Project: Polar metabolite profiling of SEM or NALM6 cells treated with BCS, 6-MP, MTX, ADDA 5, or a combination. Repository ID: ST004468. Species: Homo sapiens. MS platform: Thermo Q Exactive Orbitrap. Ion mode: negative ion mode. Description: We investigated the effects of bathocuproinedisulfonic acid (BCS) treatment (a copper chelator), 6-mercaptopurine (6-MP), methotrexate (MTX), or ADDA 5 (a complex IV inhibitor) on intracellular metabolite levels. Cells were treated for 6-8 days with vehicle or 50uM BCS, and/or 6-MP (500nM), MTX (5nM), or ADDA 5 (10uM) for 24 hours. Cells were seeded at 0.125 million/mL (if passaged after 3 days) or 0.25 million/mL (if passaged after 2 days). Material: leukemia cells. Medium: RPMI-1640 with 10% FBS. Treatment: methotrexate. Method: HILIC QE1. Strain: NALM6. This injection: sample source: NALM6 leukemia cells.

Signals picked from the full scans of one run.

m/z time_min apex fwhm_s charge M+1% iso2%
123.020 2.23 3.7e6 13 - - -
129.056 2.23 2.8e6 16 - - -
111.057 2.23 2.7e6 10 - - -
139.052 2.23 2.3e6 10 - - -
140.035 2.23 1.8e6 25 - - -
229.023 2.23 1.7e6 17 - - -
86.025 2.23 1.6e6 16 - - -
103.030 2.23 1.4e6 13 - - -
84.046 2.23 1.3e6 13 - - -
82.030 2.23 1.2e6 13 - - -
507.102 2.23 1.1e6 3 1 25 -
513.068 2.23 1.0e6 11 1 37 -
166.064 2.23 1.0e6 13 - - -
110.025 2.23 9.6e5 21 - - -
106.054 2.23 8.6e5 5 - - -
247.073 2.23 8.5e5 30 - - -
247.036 2.23 8.2e5 12 - - -
238.049 2.23 8.1e5 5 - - -
327.082 2.23 7.1e5 5 - - -
98.025 2.23 5.9e5 11 - - -
241.120 2.23 5.8e5 6 - - -
623.095 2.23 5.6e5 14 - - -
185.082 2.23 5.6e5 10 - - -
175.051 2.23 4.6e5 8 - - -
279.025 2.23 4.5e5 15 - - -
492.072 2.23 4.0e5 6 - - -
223.073 2.23 3.9e5 9 - - -
265.029 2.23 3.9e5 5 - - -
521.117 2.23 3.9e5 5 - - -
514.023 2.23 3.9e5 5 - - -
513.088 2.23 3.7e5 14 - - -
305.011 2.23 3.7e5 11 - - -
274.084 2.23 3.6e5 8 - - -
422.066 2.23 3.6e5 13 - - -
433.138 2.23 3.6e5 5 - - -
515.035 2.23 3.5e5 11 - - -
627.051 2.23 3.4e5 10 - - -
245.039 2.23 3.2e5 5 - - -
119.025 2.26 1.8e6 16 - - -
135.067 2.26 1.3e6 11 - - -
122.038 2.26 8.9e5 13 - - -
551.056 2.26 6.8e5 13 1 34 -
518.981 2.26 4.1e5 13 - - -
519.075 2.26 3.5e5 6 - - -
535.050 2.26 3.2e5 10 - - -
135.065 2.29 1.5e6 14 - - -
235.492 2.29 1.3e6 13 - - -
562.152 2.29 1.1e6 11 - - -
185.028 2.29 9.6e5 11 - - -
106.049 2.29 5.9e5 8 - - -
367.079 2.29 5.6e5 5 - - -
166.038 2.29 5.4e5 8 - - -
182.038 2.29 5.4e5 8 - - -
123.028 2.29 5.1e5 13 - - -
593.996 2.29 4.6e5 10 - - -
150.033 2.29 4.2e5 17 - - -
91.030 2.29 4.2e5 13 - - -
280.996 2.29 3.8e5 15 - - -
548.063 2.29 3.7e5 5 - - -
153.023 2.31 2.2e6 13 - - -
176.035 2.31 2.0e6 16 - - -
534.047 2.31 9.9e5 13 - - -
239.056 2.31 8.4e5 10 - - -
222.000 2.31 8.3e5 8 - - -
121.036 2.31 8.2e5 6 - - -
172.052 2.31 8.0e5 16 - - -
340.068 2.31 6.0e5 15 - - -
207.012 2.31 5.2e5 13 - - -
553.097 2.31 4.7e5 22 - - -
645.062 2.31 4.5e5 10 - - -
254.013 2.31 4.3e5 6 - - -
225.034 2.31 4.0e5 10 - - -
561.148 2.33 4.2e6 12 - - -
560.993 2.33 2.2e6 10 1 25 15
577.144 2.33 8.3e5 13 - - -
122.025 2.34 5.7e6 11 - - -
135.052 2.34 5.4e6 8 - - -
279.993 2.34 4.2e6 14 - - -
175.025 2.34 2.9e6 49 - - -
126.996 2.34 2.2e6 13 - - -
135.047 2.34 1.8e6 6 - - -
135.098 2.34 1.4e6 6 - - -
385.035 2.34 9.3e5 16 - - -
312.996 2.34 8.2e5 14 - - -
120.033 2.34 7.6e5 24 - - -
115.004 2.34 7.5e5 43 - - -
193.026 2.34 7.3e5 14 - - -
125.988 2.34 6.8e5 11 - - -
275.008 2.34 6.1e5 10 - - -
170.028 2.34 4.4e5 8 - - -
279.099 2.34 4.2e5 11 - - -
124.040 2.34 4.1e5 17 - - -
389.987 2.34 3.6e5 5 - - -
274.084 2.34 3.3e5 5 - - -
373.074 2.34 3.2e5 5 - - -
413.954 2.36 2.3e6 13 1 18 -
602.121 2.36 6.4e5 16 - - -
278.013 2.37 3.8e6 15 1 13 -
143.980 2.37 2.7e6 14 - - -
197.013 2.37 1.7e6 14 - - -
